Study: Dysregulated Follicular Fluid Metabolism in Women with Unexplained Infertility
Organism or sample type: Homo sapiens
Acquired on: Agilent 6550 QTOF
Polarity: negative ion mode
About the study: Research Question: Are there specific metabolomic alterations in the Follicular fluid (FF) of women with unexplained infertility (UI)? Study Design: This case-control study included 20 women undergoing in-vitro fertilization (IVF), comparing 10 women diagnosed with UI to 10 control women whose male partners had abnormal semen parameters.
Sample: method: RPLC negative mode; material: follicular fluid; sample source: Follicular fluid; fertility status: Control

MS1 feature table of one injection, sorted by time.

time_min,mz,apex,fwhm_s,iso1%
14.40,322.735,1.2e3,34,-
14.41,239.010,1.5e3,11,-
14.45,191.011,1.5e3,17,-
14.45,185.001,1.2e3,9,-
14.45,327.178,1.1e3,17,-
14.50,859.016,2.1e3,169,-
14.50,845.627,1.2e3,17,-
14.50,140.916,1.2e3,18,-
14.51,929.019,1.9e3,214,-
14.51,323.102,1.3e3,61,-
14.51,383.137,1.2e3,41,-
14.53,842.532,1.8e3,230,-
14.59,785.011,2.4e3,290,-
14.59,902.511,1.1e3,22,-
14.61,238.994,2.3e3,54,-
14.61,164.995,2.2e3,298,-
14.61,947.018,2.0e3,309,-
14.61,949.020,1.8e3,247,-
14.63,937.017,1.8e3,304,-
14.67,176.995,2.3e3,268,-
14.67,210.839,1.3e3,36,-
14.67,546.834,1.1e3,14,-
14.69,921.017,1.9e3,305,-
14.69,983.026,1.6e3,12,-
14.69,184.999,1.4e3,86,-
14.69,738.531,1.0e3,15,-
14.69,845.620,9.7e2,15,-
14.71,169.006,1.6e3,67,-
14.71,164.924,1.0e3,25,-
14.73,874.483,1.0e3,26,-
14.74,206.986,2.2e3,10,-
14.74,851.015,2.1e3,138,-
14.74,931.018,2.0e3,108,-
14.74,373.077,1.3e3,89,-
14.74,397.153,1.2e3,25,-
14.79,165.015,1.2e3,36,-
14.79,739.526,1.1e3,20,-
14.79,843.537,9.7e2,16,-
14.83,184.983,2.3e3,223,-
14.83,381.228,9.7e2,25,-
14.88,506.884,1.4e3,78,-
14.90,222.994,2.6e3,38,-
14.90,162.017,1.5e3,23,-
14.92,977.022,1.5e3,128,-
14.93,739.009,2.7e3,133,-
14.93,559.328,1.1e3,24,-
15.00,775.010,2.8e3,284,-
15.00,212.993,2.5e3,12,-
15.04,817.013,2.3e3,304,-
15.04,815.009,2.1e3,16,-
15.08,848.577,1.0e3,25,-
15.09,209.000,2.2e3,24,-
15.09,875.015,2.1e3,301,-
15.11,196.999,2.4e3,48,-
15.11,953.020,1.9e3,161,-
15.13,157.860,1.1e3,13,-
15.13,560.325,1.1e3,70,-
15.13,876.488,1.1e3,40,-
15.25,239.012,1.5e3,10,-
15.25,326.020,1.2e3,34,-
15.26,903.018,1.9e3,112,-
15.26,510.879,1.4e3,67,-
15.28,871.010,1.9e3,8,-
15.28,379.078,1.5e3,37,-
15.30,889.015,2.0e3,178,-
15.31,196.990,2.6e3,13,-
15.31,260.783,1.9e3,14,-
15.31,847.568,1.7e3,65,-
15.35,417.065,2.8e3,249,-
15.35,104.994,1.2e3,28,-
15.35,383.138,1.1e3,37,-
15.37,878.506,1.0e3,64,-
15.38,260.779,2.1e3,69,-
15.38,742.531,1.1e3,20,-
15.38,373.074,1.0e3,19,-
15.45,739.527,9.8e2,19,-
15.48,931.023,1.6e3,27,-
15.48,848.571,1.1e3,18,-
15.48,116.926,1.1e3,18,-
15.50,691.008,2.7e3,158,-
15.54,418.067,1.0e3,15,-
15.57,238.996,2.0e3,8,-
15.57,155.909,1.0e3,10,-
15.62,627.552,2.5e3,258,-
15.62,923.023,1.8e3,15,-
15.62,506.880,1.2e3,32,-
15.63,208.983,2.5e3,10,-
15.63,206.991,2.2e3,18,-
15.63,266.799,2.1e3,19,-
15.67,397.153,9.4e2,22,-
15.68,288.997,2.5e3,13,-
15.68,981.022,1.6e3,244,-
15.70,141.888,1.5e3,108,-
15.70,169.006,1.5e3,47,-
15.74,779.011,2.7e3,290,-
15.78,869.016,2.0e3,81,-
15.82,765.011,2.7e3,298,-
15.86,397.224,1.0e3,23,-
15.86,208.843,9.8e2,17,-
15.87,150.884,2.3e3,230,-
15.89,973.021,1.8e3,211,-
15.93,190.994,2.5e3,12,-
15.93,196.999,2.2e3,27,-
15.93,238.992,2.1e3,47,-
15.96,709.010,2.7e3,70,-
15.96,173.000,1.6e3,163,-
15.96,323.102,1.2e3,36,-
15.96,546.835,1.1e3,36,-
16.01,206.995,2.0e3,23,-
16.01,320.738,1.6e3,150,-
16.01,628.548,9.6e2,16,-
16.03,223.018,1.5e3,19,-
16.03,379.077,1.5e3,43,-
16.03,210.839,1.4e3,81,-
16.03,260.758,1.3e3,12,-
16.03,373.077,1.2e3,57,-
16.04,881.015,1.9e3,59,-
16.06,327.179,1.1e3,16,-
16.08,861.015,2.2e3,128,-
16.08,983.020,1.7e3,123,-
16.08,923.019,1.7e3,64,-
16.08,195.004,1.4e3,23,-
16.08,848.643,1.1e3,16,-
16.11,965.019,1.8e3,299,-
16.11,666.038,1.2e3,9,-
16.15,169.007,1.3e3,36,-
16.15,628.556,1.1e3,46,-
16.20,116.926,1.2e3,21,-
16.20,739.528,1.1e3,13,-
16.21,264.777,2.7e3,184,-
16.21,759.010,2.6e3,290,-
16.21,238.995,2.2e3,24,-
16.21,975.022,1.6e3,44,-
16.23,185.000,1.1e3,33,-
16.23,418.067,9.6e2,22,-
16.25,629.553,1.2e3,48,-
16.26,174.997,1.6e3,41,-
16.26,508.881,1.2e3,39,-
16.26,104.994,1.1e3,39,-
16.30,190.992,2.8e3,38,-
16.30,260.779,2.4e3,38,-
16.30,927.018,1.8e3,156,-
16.30,322.735,1.4e3,90,-
16.30,208.841,1.3e3,14,-
16.34,266.795,2.3e3,117,-
16.34,843.015,2.2e3,58,-
16.39,757.011,2.5e3,31,-
16.39,795.007,2.4e3,69,-
16.40,919.018,1.9e3,90,-
16.42,677.006,2.5e3,34,-
16.42,825.014,2.3e3,135,-
16.42,871.016,2.2e3,81,-
16.42,957.019,1.9e3,307,-
16.42,931.017,1.8e3,81,-
16.42,510.879,1.0e3,40,-
16.44,665.002,2.7e3,22,-
16.44,789.010,2.4e3,58,-
16.44,270.794,2.2e3,178,-
16.44,885.017,2.1e3,97,-
16.44,863.013,2.1e3,299,-
16.44,999.022,1.5e3,85,-
16.49,210.995,2.7e3,287,-
16.49,212.995,2.6e3,103,-
16.49,849.007,1.8e3,27,-
16.49,158.986,1.8e3,157,-
16.49,935.021,1.8e3,47,-
16.49,905.013,1.7e3,24,-
16.49,909.012,1.6e3,38,-
16.49,997.016,1.4e3,17,-
16.49,144.990,1.4e3,85,-
16.56,168.989,2.6e3,236,-
16.56,208.999,2.2e3,46,-
16.56,188.996,1.9e3,173,-
16.56,369.123,1.9e3,67,-
16.56,397.221,1.8e3,31,-
16.56,204.822,1.1e3,81,-
16.56,506.884,1.1e3,22,-
16.56,157.861,9.8e2,26,-
16.62,136.889,2.6e3,38,-
16.62,112.984,1.8e3,284,-
16.62,138.918,1.7e3,60,-
16.64,164.924,2.7e3,34,-
16.64,221.848,2.6e3,23,-
16.64,223.846,2.4e3,9,-
16.64,140.915,2.1e3,21,-
16.64,115.919,2.1e3,63,-
16.64,230.879,2.0e3,11,-
16.64,116.926,1.8e3,45,-
16.64,314.721,1.4e3,21,-
16.64,133.884,1.3e3,18,-
16.64,126.902,1.3e3,22,-
16.64,143.864,1.3e3,7,-
16.69,187.868,2.5e3,11,-
16.69,370.998,2.3e3,12,-
16.69,845.617,1.2e3,17,-
16.69,178.831,1.0e3,16,-
16.70,165.834,2.1e3,94,-
16.70,262.994,2.1e3,9,-
16.75,823.564,1.6e3,13,-
16.75,830.575,1.1e3,12,-
